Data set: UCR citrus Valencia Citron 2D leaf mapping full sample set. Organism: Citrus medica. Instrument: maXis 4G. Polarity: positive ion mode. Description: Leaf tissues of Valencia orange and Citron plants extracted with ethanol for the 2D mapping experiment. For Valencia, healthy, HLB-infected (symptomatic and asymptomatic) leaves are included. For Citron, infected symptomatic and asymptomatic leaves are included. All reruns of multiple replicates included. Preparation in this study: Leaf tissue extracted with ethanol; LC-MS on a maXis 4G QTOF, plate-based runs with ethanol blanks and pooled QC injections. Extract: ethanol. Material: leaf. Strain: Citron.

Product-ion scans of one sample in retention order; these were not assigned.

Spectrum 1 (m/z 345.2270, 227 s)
* 345.223 -> 100
* 343.219 -> 16
* 185.061 -> 7
* 262.980 -> 6
* 309.187 -> 6
* 184.073 -> 5
* 321.078 -> 4
* 163.115 -> 4
* 309.979 -> 4
* 308.839 -> 3

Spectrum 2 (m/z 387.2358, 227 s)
* 387.237 -> 100
* 177.056 -> 13
* 231.082 -> 7
* 199.124 -> 6
* 273.123 -> 6
* 181.033 -> 5
* 251.111 -> 5
* 241.086 -> 5
* 340.656 -> 5
* 275.204 -> 4
* 120.057 -> 4
* 385.195 -> 4
* 322.099 -> 4
* 148.049 -> 3

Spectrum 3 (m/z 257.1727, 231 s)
* 257.173 -> 100
* 136.938 -> 14
* 231.117 -> 8

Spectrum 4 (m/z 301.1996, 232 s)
* 301.199 -> 100
* 213.110 -> 11
* 177.015 -> 9
* 210.137 -> 8
* 255.082 -> 8
* 299.091 -> 6
* 273.068 -> 5
* 142.979 -> 5
* 299.186 -> 5
* 164.948 -> 4
* 190.990 -> 4
* 154.937 -> 3
* 198.091 -> 3

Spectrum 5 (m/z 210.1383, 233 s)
* 210.139 -> 100
* 192.165 -> 24
* 167.961 -> 13
* 153.097 -> 13
* 124.024 -> 11
* 116.100 -> 10
* 133.080 -> 9
* 207.088 -> 9
* 191.168 -> 9
* 115.113 -> 7
* 189.081 -> 6
* 189.044 -> 6
* 116.116 -> 5
* 134.026 -> 4

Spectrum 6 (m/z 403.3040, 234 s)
* 213.146 -> 100
* 213.016 -> 12
* 99.080 -> 11
* 247.119 -> 9
* 171.009 -> 8
* 177.044 -> 8
* 221.147 -> 8
* 323.136 -> 7
* 216.153 -> 7
* 136.120 -> 7
* 265.133 -> 7
* 214.154 -> 6
* 263.088 -> 6
* 191.072 -> 6

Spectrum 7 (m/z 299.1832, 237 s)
* 299.188 -> 100
* 297.168 -> 20
* 283.265 -> 12
* 278.964 -> 12
* 203.084 -> 10
* 95.083 -> 10
* 176.974 -> 9
* 236.980 -> 8
* 281.223 -> 8
* 159.117 -> 8
* 259.100 -> 5

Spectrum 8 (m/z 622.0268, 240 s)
* 622.030 -> 100
* 123.011 -> 12
* 414.938 -> 12
* 145.024 -> 11
* 154.089 -> 10
* 349.970 -> 10
* 353.246 -> 10
* 597.035 -> 10
* 167.098 -> 10
* 195.052 -> 10
* 247.929 -> 10
* 437.096 -> 9
* 490.132 -> 9
* 572.721 -> 9

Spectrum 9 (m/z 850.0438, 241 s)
* 808.001 -> 100
* 243.940 -> 40
* 495.189 -> 19
* 809.001 -> 19
* 245.936 -> 18
* 563.967 -> 16
* 165.094 -> 15
* 266.933 -> 13
* 525.325 -> 13
* 299.926 -> 12
* 452.929 -> 11
* 573.139 -> 11
* 167.074 -> 11
* 500.952 -> 11

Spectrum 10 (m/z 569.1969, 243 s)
* 569.204 -> 100
* 181.106 -> 11
* 160.995 -> 9
* 247.027 -> 9
* 318.089 -> 9
* 327.079 -> 8
* 315.071 -> 8
* 249.121 -> 7
* 173.123 -> 7
* 359.244 -> 7
* 408.190 -> 7
* 426.092 -> 7
* 451.025 -> 7
* 474.124 -> 7

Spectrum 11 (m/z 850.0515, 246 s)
* 808.005 -> 100
* 661.647 -> 15
* 850.052 -> 14
* 786.055 -> 13
* 810.241 -> 12
* 590.028 -> 12
* 592.541 -> 12
* 319.937 -> 11
* 451.936 -> 11
* 563.195 -> 10
* 324.003 -> 9
* 466.206 -> 9
* 603.182 -> 9
* 798.145 -> 9

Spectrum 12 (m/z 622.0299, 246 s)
* 622.027 -> 100
* 227.925 -> 13
* 291.942 -> 12
* 399.232 -> 8
* 276.990 -> 6
* 540.009 -> 6
* 204.979 -> 6
* 342.125 -> 6
* 389.124 -> 6
* 558.012 -> 6
* 308.085 -> 5
* 535.152 -> 5
* 312.973 -> 5
* 289.940 -> 4

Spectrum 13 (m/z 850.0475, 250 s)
* 808.004 -> 100
* 850.049 -> 25
* 809.003 -> 15
* 319.940 -> 12
* 370.988 -> 11
* 246.927 -> 10
* 810.001 -> 10
* 313.098 -> 10
* 261.155 -> 9
* 749.091 -> 9
* 583.969 -> 9
* 119.046 -> 9
* 278.980 -> 9
* 496.500 -> 9

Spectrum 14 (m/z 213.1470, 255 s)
* 213.146 -> 100
* 107.083 -> 19
* 135.120 -> 13
* 94.070 -> 12
* 93.066 -> 11
* 191.974 -> 11
* 211.165 -> 11
* 141.060 -> 10
* 195.140 -> 10
* 90.904 -> 8
* 194.092 -> 7

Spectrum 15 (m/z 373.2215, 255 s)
* 373.221 -> 100
* 318.123 -> 15
* 229.056 -> 10
* 125.011 -> 8
* 267.093 -> 7
* 229.028 -> 6
* 237.092 -> 6
* 348.102 -> 6
* 371.238 -> 6
* 311.074 -> 5
* 295.093 -> 5
* 229.165 -> 5
* 253.107 -> 5
* 313.186 -> 5

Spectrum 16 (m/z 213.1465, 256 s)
* 213.145 -> 100
* 155.010 -> 11
* 136.119 -> 9
* 133.061 -> 9
* 209.000 -> 8
* 209.982 -> 5

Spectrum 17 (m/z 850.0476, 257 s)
* 807.998 -> 100
* 317.936 -> 25
* 675.972 -> 22
* 321.937 -> 19
* 807.547 -> 18
* 555.169 -> 15
* 655.972 -> 15
* 279.188 -> 15
* 810.005 -> 15
* 808.988 -> 14
* 182.968 -> 12
* 712.874 -> 12
* 234.971 -> 12
* 493.209 -> 12

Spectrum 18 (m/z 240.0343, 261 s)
* 173.059 -> 100
* 198.979 -> 100
* 203.113 -> 100
* 221.022 -> 100
* 218.075 -> 93
* 240.033 -> 93
* 131.084 -> 82
* 135.089 -> 82
* 209.066 -> 78
* 200.974 -> 74
* 218.009 -> 74
* 163.112 -> 70
* 223.137 -> 70
* 107.071 -> 67

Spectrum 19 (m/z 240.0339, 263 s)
* 197.143 -> 100
* 83.086 -> 91
* 98.974 -> 77
* 109.100 -> 71
* 181.122 -> 71
* 169.063 -> 69
* 236.039 -> 66
* 227.032 -> 63
* 123.113 -> 57
* 240.033 -> 57
* 115.007 -> 54
* 151.020 -> 40

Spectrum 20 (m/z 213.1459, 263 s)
* 213.148 -> 100
* 125.986 -> 19
* 178.032 -> 13
* 199.046 -> 12
* 117.070 -> 11
* 167.144 -> 8
* 179.052 -> 7
* 135.115 -> 7
* 185.130 -> 5

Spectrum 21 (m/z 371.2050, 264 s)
* 371.203 -> 100
* 147.047 -> 18
* 333.960 -> 14
* 214.119 -> 11
* 331.072 -> 10
* 309.108 -> 8
* 260.968 -> 8
* 200.034 -> 7
* 219.051 -> 6
* 278.185 -> 6
* 103.069 -> 4

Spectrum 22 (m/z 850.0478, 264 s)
* 807.996 -> 100
* 850.048 -> 31
* 809.002 -> 17
* 615.827 -> 12
* 665.972 -> 10
* 808.071 -> 10
* 475.055 -> 9
* 239.033 -> 9
* 494.663 -> 9
* 246.924 -> 8
* 737.149 -> 8
* 846.391 -> 8
* 374.784 -> 8
* 736.096 -> 8

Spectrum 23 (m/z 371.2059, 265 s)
* 371.206 -> 100
* 198.098 -> 13
* 298.246 -> 11
* 195.033 -> 10
* 369.216 -> 10
* 206.969 -> 10
* 122.021 -> 10
* 145.042 -> 9
* 291.112 -> 9
* 333.125 -> 9
* 353.195 -> 9
* 184.950 -> 9
* 245.058 -> 9
* 125.033 -> 8

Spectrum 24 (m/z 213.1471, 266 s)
* 213.146 -> 100
* 191.056 -> 8
* 204.965 -> 8
* 100.072 -> 7
* 109.105 -> 6
* 136.072 -> 6
* 101.061 -> 6
* 144.921 -> 6
* 184.132 -> 6
* 125.986 -> 6
* 202.080 -> 6
* 204.023 -> 6
* 155.072 -> 6
* 159.119 -> 6

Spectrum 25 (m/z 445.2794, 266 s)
* 445.275 -> 100
* 147.041 -> 5
* 241.169 -> 5
* 169.090 -> 4
* 257.058 -> 4
* 259.885 -> 4
* 174.072 -> 3
* 291.907 -> 3
* 443.255 -> 3
* 258.042 -> 3
* 443.712 -> 3
* 355.037 -> 3
* 281.155 -> 3
* 109.104 -> 3

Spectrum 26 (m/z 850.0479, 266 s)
* 807.999 -> 100
* 850.052 -> 24
* 809.019 -> 19
* 319.934 -> 19
* 675.976 -> 15
* 717.074 -> 14
* 111.121 -> 13
* 555.013 -> 12
* 444.718 -> 11
* 193.092 -> 11
* 324.140 -> 11
* 568.026 -> 11
* 606.153 -> 11
* 468.122 -> 10

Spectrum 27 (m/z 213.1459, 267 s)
* 213.146 -> 100
* 167.971 -> 10
* 195.123 -> 9
* 195.100 -> 8
* 206.055 -> 8
* 205.083 -> 7
* 158.061 -> 7
* 210.090 -> 7
* 177.019 -> 6
* 95.049 -> 6
* 128.004 -> 6
* 176.979 -> 6
* 93.071 -> 6
* 99.985 -> 6

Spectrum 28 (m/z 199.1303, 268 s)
* 81.031 -> 100
* 139.071 -> 47
* 123.084 -> 22
* 141.090 -> 19
* 135.943 -> 18
* 168.034 -> 16
* 111.039 -> 14
* 113.101 -> 13
* 180.033 -> 13
* 109.053 -> 11
* 165.162 -> 11
* 169.087 -> 11
* 121.031 -> 10
* 135.084 -> 10

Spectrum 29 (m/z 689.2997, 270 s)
* 689.297 -> 100
* 147.045 -> 11
* 323.060 -> 10
* 215.025 -> 9
* 195.096 -> 9
* 548.330 -> 8
* 686.277 -> 8
* 424.118 -> 7
* 470.032 -> 7
* 173.077 -> 7
* 345.141 -> 7
* 254.094 -> 6
* 347.234 -> 6
* 501.174 -> 6

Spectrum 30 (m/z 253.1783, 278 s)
* 253.176 -> 100
* 146.056 -> 15
* 136.114 -> 10
* 186.930 -> 9
* 133.101 -> 8
* 148.897 -> 8
* 131.005 -> 7
* 133.064 -> 6
* 137.056 -> 6
* 101.094 -> 5
* 99.986 -> 5
* 189.121 -> 5
* 185.086 -> 4

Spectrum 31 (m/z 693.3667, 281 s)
* 693.369 -> 100
* 649.376 -> 41
* 650.388 -> 18
* 607.375 -> 18
* 651.381 -> 11
* 608.382 -> 8
* 446.310 -> 7
* 589.361 -> 7
* 306.966 -> 5
* 407.350 -> 5
* 427.294 -> 5
* 512.183 -> 5
* 501.952 -> 5
* 434.985 -> 5

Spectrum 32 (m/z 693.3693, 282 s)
* 693.366 -> 100
* 649.380 -> 40
* 650.387 -> 11
* 589.359 -> 4
* 607.346 -> 4
* 608.362 -> 4
* 253.148 -> 3
* 473.317 -> 3
* 590.366 -> 3
* 109.103 -> 3
* 185.075 -> 3
* 445.321 -> 3
* 564.652 -> 3
* 585.034 -> 3

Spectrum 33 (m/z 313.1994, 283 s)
* 313.198 -> 100
* 149.061 -> 2
* 311.176 -> 2
* 160.040 -> 2
* 161.048 -> 2
* 250.076 -> 2
* 268.051 -> 2
* 216.973 -> 2
* 219.140 -> 2
* 135.118 -> 1
* 311.259 -> 1
* 127.059 -> 1
* 255.141 -> 1
* 149.955 -> 1

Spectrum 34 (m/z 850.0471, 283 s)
* 807.995 -> 100
* 850.044 -> 13
* 675.976 -> 11
* 808.977 -> 10
* 208.966 -> 9
* 245.935 -> 9
* 470.019 -> 9
* 768.080 -> 9
* 147.044 -> 8
* 326.856 -> 8
* 147.069 -> 8
* 190.044 -> 8
* 663.052 -> 8
* 243.945 -> 7

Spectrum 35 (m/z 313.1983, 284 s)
* 313.198 -> 100
* 149.055 -> 5
* 147.045 -> 3
* 230.034 -> 2
* 289.063 -> 2
* 160.143 -> 2
* 285.902 -> 2
* 311.257 -> 2
* 136.939 -> 2
* 143.070 -> 2
* 223.147 -> 2
* 165.089 -> 2
* 253.163 -> 2
* 311.187 -> 2

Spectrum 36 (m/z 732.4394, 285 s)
* 467.352 -> 100
* 732.439 -> 80
* 693.411 -> 56
* 449.337 -> 33
* 651.398 -> 30
* 694.410 -> 29
* 489.352 -> 18
* 450.365 -> 18
* 177.119 -> 18
* 453.334 -> 17
* 133.084 -> 16
* 145.100 -> 15
* 147.042 -> 15
* 625.611 -> 15

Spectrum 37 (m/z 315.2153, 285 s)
* 315.215 -> 100
* 313.197 -> 51
* 282.085 -> 11
* 89.056 -> 10
* 274.102 -> 9
* 149.061 -> 9
* 177.062 -> 9
* 106.037 -> 8
* 124.039 -> 7
* 161.004 -> 6
* 231.026 -> 6
* 261.182 -> 6
* 313.132 -> 5
* 187.063 -> 5

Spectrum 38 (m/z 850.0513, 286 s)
* 808.005 -> 100
* 809.003 -> 17
* 694.016 -> 15
* 734.934 -> 14
* 187.005 -> 13
* 465.382 -> 13
* 561.671 -> 13
* 668.280 -> 12
* 758.199 -> 12
* 471.949 -> 12
* 560.430 -> 11
* 293.214 -> 11
* 712.037 -> 10
* 721.439 -> 10

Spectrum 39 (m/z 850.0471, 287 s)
* 807.997 -> 100
* 809.000 -> 24
* 582.694 -> 15
* 431.942 -> 15
* 727.142 -> 14
* 850.044 -> 13
* 688.455 -> 13
* 299.012 -> 12
* 509.065 -> 11
* 488.982 -> 10
* 185.951 -> 9
* 357.942 -> 9
* 655.922 -> 9
* 776.057 -> 9

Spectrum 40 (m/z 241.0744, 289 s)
* 225.045 -> 100
* 223.066 -> 53
* 226.046 -> 38
* 227.018 -> 24
* 207.035 -> 13
* 209.015 -> 13
* 228.018 -> 9
* 168.025 -> 8
* 233.010 -> 7
* 195.179 -> 7
* 218.996 -> 7
* 223.177 -> 7
* 89.064 -> 7
* 224.043 -> 6

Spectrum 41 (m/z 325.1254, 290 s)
* 325.123 -> 100
* 297.031 -> 17
* 216.066 -> 12
* 248.128 -> 9
* 161.127 -> 9
* 101.094 -> 8
* 217.051 -> 8
* 168.005 -> 7
* 220.883 -> 7
* 268.720 -> 6
* 323.159 -> 6
* 316.056 -> 5
* 309.134 -> 5

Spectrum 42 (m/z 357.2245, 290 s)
* 357.224 -> 100
* 216.967 -> 14
* 214.112 -> 12
* 158.997 -> 10
* 297.067 -> 9
* 326.021 -> 9
* 326.965 -> 9
* 243.070 -> 8
* 351.201 -> 8
* 317.026 -> 8
* 213.124 -> 7
* 310.921 -> 7
* 355.101 -> 7
* 355.143 -> 7

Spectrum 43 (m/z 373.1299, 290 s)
* 343.082 -> 100
* 358.097 -> 50
* 325.029 -> 46
* 303.050 -> 35
* 344.088 -> 35
* 163.076 -> 32
* 299.048 -> 32
* 357.098 -> 30
* 91.051 -> 27
* 208.961 -> 26
* 260.098 -> 26
* 174.025 -> 23
* 311.055 -> 23
* 355.085 -> 22

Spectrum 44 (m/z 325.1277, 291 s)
* 325.125 -> 100
* 315.038 -> 17
* 299.020 -> 13
* 300.988 -> 10
* 239.011 -> 9
* 119.083 -> 8
* 163.078 -> 8
* 293.114 -> 7
* 199.061 -> 7
* 206.020 -> 6
* 323.219 -> 5
* 192.995 -> 5

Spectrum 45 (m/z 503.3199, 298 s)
* 503.318 -> 100
* 109.099 -> 7
* 150.067 -> 6
* 440.137 -> 6
* 233.185 -> 6
* 288.132 -> 6
* 485.669 -> 6
* 156.037 -> 5
* 164.920 -> 5
* 171.114 -> 5
* 329.191 -> 5
* 309.200 -> 4
* 228.880 -> 4
* 395.069 -> 4

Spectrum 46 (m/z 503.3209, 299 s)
* 503.321 -> 100
* 501.306 -> 12
* 279.099 -> 5
* 143.003 -> 4
* 102.092 -> 4
* 188.114 -> 4
* 132.954 -> 3
* 302.042 -> 3
* 479.248 -> 3
* 500.186 -> 3
* 367.061 -> 3
* 151.071 -> 3
* 211.952 -> 3
* 253.992 -> 3

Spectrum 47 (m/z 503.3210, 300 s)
* 503.321 -> 100
* 501.306 -> 10
* 438.165 -> 5
* 438.122 -> 4
* 98.976 -> 4
* 381.070 -> 4
* 154.994 -> 4
* 453.659 -> 4
* 164.921 -> 3
* 423.902 -> 3
* 233.058 -> 3
* 244.130 -> 3
* 331.122 -> 3
* 283.954 -> 3

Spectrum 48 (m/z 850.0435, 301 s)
* 807.998 -> 100
* 462.108 -> 13
* 809.007 -> 13
* 675.977 -> 11
* 587.583 -> 11
* 254.080 -> 10
* 199.150 -> 10
* 308.083 -> 10
* 359.945 -> 10
* 424.072 -> 10
* 541.973 -> 9
* 438.815 -> 9
* 302.936 -> 9
* 441.952 -> 8

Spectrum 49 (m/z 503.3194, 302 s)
* 503.320 -> 100
* 452.102 -> 7
* 501.289 -> 7
* 429.948 -> 6
* 274.075 -> 6
* 263.071 -> 6
* 246.193 -> 5
* 461.130 -> 5
* 192.187 -> 5
* 306.806 -> 5
* 339.040 -> 5
* 367.220 -> 5
* 316.994 -> 4
* 486.727 -> 4

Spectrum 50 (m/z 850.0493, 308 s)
* 808.003 -> 100
* 675.985 -> 24
* 453.958 -> 16
* 299.929 -> 15
* 287.988 -> 14
* 404.098 -> 14
* 152.993 -> 12
* 583.988 -> 12
* 761.401 -> 12
* 155.978 -> 12
* 340.927 -> 12
* 150.985 -> 11
* 541.983 -> 11
* 846.398 -> 11

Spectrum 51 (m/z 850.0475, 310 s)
* 808.000 -> 100
* 543.953 -> 20
* 809.029 -> 13
* 245.941 -> 12
* 221.013 -> 11
* 337.941 -> 11
* 468.774 -> 11
* 573.121 -> 11
* 531.644 -> 10
* 563.947 -> 10
* 675.971 -> 10
* 730.146 -> 10
* 479.090 -> 9
* 256.961 -> 9

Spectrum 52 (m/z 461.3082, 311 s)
* 461.308 -> 100
* 459.296 -> 16
* 459.214 -> 7
* 341.098 -> 6
* 337.088 -> 6
* 147.046 -> 6
* 252.063 -> 6
* 329.129 -> 6
* 367.906 -> 6
* 289.094 -> 5
* 438.007 -> 5
* 360.997 -> 5
* 269.069 -> 4
* 198.991 -> 4

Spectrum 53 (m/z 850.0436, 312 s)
* 807.998 -> 100
* 850.037 -> 44
* 337.098 -> 24
* 431.965 -> 15
* 348.088 -> 13
* 514.072 -> 13
* 808.594 -> 12
* 715.559 -> 12
* 543.958 -> 11
* 160.927 -> 11
* 163.070 -> 11
* 409.341 -> 11
* 447.228 -> 11
* 549.512 -> 10

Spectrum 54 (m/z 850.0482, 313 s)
* 808.001 -> 100
* 232.922 -> 24
* 850.059 -> 22
* 809.002 -> 21
* 256.960 -> 15
* 299.935 -> 14
* 141.029 -> 13
* 584.975 -> 12
* 147.043 -> 12
* 810.009 -> 12
* 338.932 -> 11
* 583.043 -> 11
* 246.918 -> 11
* 304.053 -> 10

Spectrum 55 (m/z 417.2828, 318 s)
* 417.285 -> 100
* 99.044 -> 13
* 227.885 -> 11
* 331.967 -> 11
* 271.067 -> 9
* 393.211 -> 8
* 128.060 -> 7
* 164.922 -> 7
* 209.138 -> 7
* 253.150 -> 7
* 273.066 -> 7
* 257.070 -> 7
* 394.169 -> 7
* 315.013 -> 6

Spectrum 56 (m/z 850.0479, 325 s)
* 808.005 -> 100
* 850.057 -> 22
* 334.132 -> 20
* 543.992 -> 19
* 214.046 -> 13
* 809.005 -> 13
* 251.112 -> 12
* 320.028 -> 12
* 562.883 -> 12
* 806.685 -> 11
* 807.916 -> 11
* 468.125 -> 10
* 319.934 -> 10
* 335.221 -> 10

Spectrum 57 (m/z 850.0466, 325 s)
* 808.001 -> 100
* 850.046 -> 24
* 808.960 -> 17
* 809.026 -> 12
* 395.020 -> 11
* 147.105 -> 8
* 164.961 -> 7
* 320.958 -> 7
* 354.916 -> 7
* 731.608 -> 7
* 247.934 -> 7
* 472.959 -> 7
* 593.142 -> 7
* 541.178 -> 7

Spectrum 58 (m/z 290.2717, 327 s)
* 290.269 -> 100
* 242.252 -> 24
* 287.119 -> 9
* 161.099 -> 7
* 288.287 -> 6
* 198.045 -> 6
* 248.987 -> 5
* 230.980 -> 5
* 118.085 -> 4
* 184.958 -> 4
* 99.077 -> 3

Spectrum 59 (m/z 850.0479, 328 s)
* 808.003 -> 100
* 809.015 -> 25
* 675.967 -> 21
* 850.036 -> 15
* 674.348 -> 11
* 247.933 -> 9
* 664.874 -> 9
* 260.953 -> 9
* 86.098 -> 8
* 403.951 -> 8
* 357.950 -> 8
* 563.916 -> 8
* 846.082 -> 8
* 452.937 -> 7

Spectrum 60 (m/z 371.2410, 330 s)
* 371.238 -> 100
* 369.233 -> 21
* 190.198 -> 11
* 147.043 -> 11
* 341.837 -> 7
* 273.176 -> 6
* 325.154 -> 5
* 303.021 -> 4
* 340.959 -> 4
* 245.059 -> 4
* 331.214 -> 4
